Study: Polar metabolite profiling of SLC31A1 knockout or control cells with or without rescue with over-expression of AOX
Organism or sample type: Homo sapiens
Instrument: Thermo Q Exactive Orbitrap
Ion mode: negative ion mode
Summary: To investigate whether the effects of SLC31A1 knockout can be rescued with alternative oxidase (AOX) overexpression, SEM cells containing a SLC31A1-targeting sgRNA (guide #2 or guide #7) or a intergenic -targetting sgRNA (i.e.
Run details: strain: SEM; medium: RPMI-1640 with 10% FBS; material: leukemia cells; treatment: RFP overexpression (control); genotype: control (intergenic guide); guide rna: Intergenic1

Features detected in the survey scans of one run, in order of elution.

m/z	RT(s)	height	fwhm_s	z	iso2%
188.956	1080	1.2e5	16	-	-
76.200	1080	1.1e5	6	-	-
648.121	1080	8.3e4	5	-	-
478.858	1081	7.7e4	14	-	-
140.978	1081	1.5e6	37	-	-
163.994	1081	6.4e5	37	-	-
984.181	1081	1.8e5	6	-	-
85.029	1081	1.3e5	6	-	-
350.929	1081	1.2e5	4	-	-
966.018	1083	1.8e5	6	-	-
683.779	1083	1.7e5	19	-	-
646.790	1083	8.8e4	13	-	-
146.987	1084	1.3e5	12	-	-
204.990	1084	1.2e5	6	-	-
387.879	1084	1.0e5	6	-	-
334.735	1084	8.7e4	7	-	-
402.374	1084	7.8e4	7	-	-
162.968	1085	4.2e5	13	-	-
100.002	1085	1.4e5	4	-	-
372.895	1085	1.3e5	13	-	-
718.273	1085	1.2e5	6	-	-
123.004	1085	8.3e4	12	-	-
163.017	1087	2.0e5	23	-	-
103.414	1087	8.1e4	6	-	-
140.035	1087	8.1e4	7	-	-
527.330	1087	7.7e4	4	-	-
182.989	1088	1.8e5	13	-	-
188.929	1088	1.8e5	6	-	-
266.929	1088	1.5e5	20	-	-
246.930	1088	9.9e4	9	-	-
182.005	1088	9.4e4	9	-	-
905.697	1090	1.8e5	7	-	-
409.358	1090	1.0e5	11	-	-
102.990	1090	9.7e4	12	-	-
84.991	1090	8.7e4	18	-	-
116.035	1090	8.2e4	6	-	-
693.767	1091	2.9e5	10	-	-
726.752	1091	2.9e5	10	-	-
567.802	1091	2.2e5	10	-	-
799.732	1091	2.0e5	7	-	-
852.716	1091	1.7e5	7	-	-
461.838	1091	1.3e5	9	-	-
356.874	1091	1.3e5	10	-	-
200.958	1091	1.2e5	13	-	-
122.962	1091	1.2e5	6	-	-
885.700	1091	1.1e5	6	-	-
830.054	1091	1.0e5	7	-	-
840.707	1093	4.9e5	12	-	-
620.786	1093	3.6e5	9	1	-
746.748	1093	2.8e5	13	-	-
640.783	1093	2.7e5	10	1	-
779.735	1093	2.2e5	10	-	-
832.716	1093	1.6e5	7	-	-
342.884	1093	1.3e5	26	-	-
122.972	1093	1.3e5	6	-	-
122.963	1093	1.2e5	7	-	-
958.683	1093	8.9e4	6	-	-
694.269	1093	8.9e4	4	-	-
500.825	1093	8.3e4	11	-	-
201.982	1093	8.3e4	7	-	-
807.719	1093	7.7e4	9	-	-
355.873	1094	1.1e6	12	-	-
587.799	1094	1.1e5	11	-	-
408.856	1094	1.1e6	12	1	-
522.806	1094	1.1e6	13	1	8
116.960	1094	1.0e6	6	-	-
375.870	1094	7.5e5	12	1	-
562.801	1094	6.9e5	12	-	-
734.739	1094	4.5e5	10	1	-
673.770	1094	3.4e5	9	1	-
946.672	1094	2.9e5	9	-	-
162.968	1094	2.3e5	15	-	-
668.766	1094	2.0e5	13	-	-
648.770	1094	1.8e5	6	1	-
575.789	1094	1.1e5	9	1	-
629.776	1094	1.0e5	9	-	-
498.845	1094	9.1e4	12	-	-
630.775	1094	8.8e4	11	-	-
681.757	1096	1.7e5	7	-	-
628.774	1096	8.5e5	12	-	-
701.754	1096	1.9e5	7	-	-
754.737	1096	1.5e5	7	-	-
795.709	1096	1.2e5	7	-	-
356.375	1096	1.2e5	9	-	-
457.839	1096	8.4e4	15	-	-
750.715	1097	2.5e5	12	-	-
856.680	1097	2.5e5	10	-	-
709.740	1097	1.5e5	7	-	-
962.645	1097	1.4e5	7	-	-
689.744	1097	1.4e5	8	-	-
636.760	1097	1.2e5	8	1	-
325.925	1097	1.1e5	13	-	-
595.787	1097	1.1e5	8	-	-
656.757	1097	1.0e5	9	-	-
774.733	1097	8.4e4	9	-	-
563.804	1097	8.1e4	8	-	-
481.831	1097	8.0e4	13	-	-
326.909	1098	2.6e5	15	-	-
392.881	1098	1.8e5	14	-	-
469.825	1098	1.2e5	9	-	-
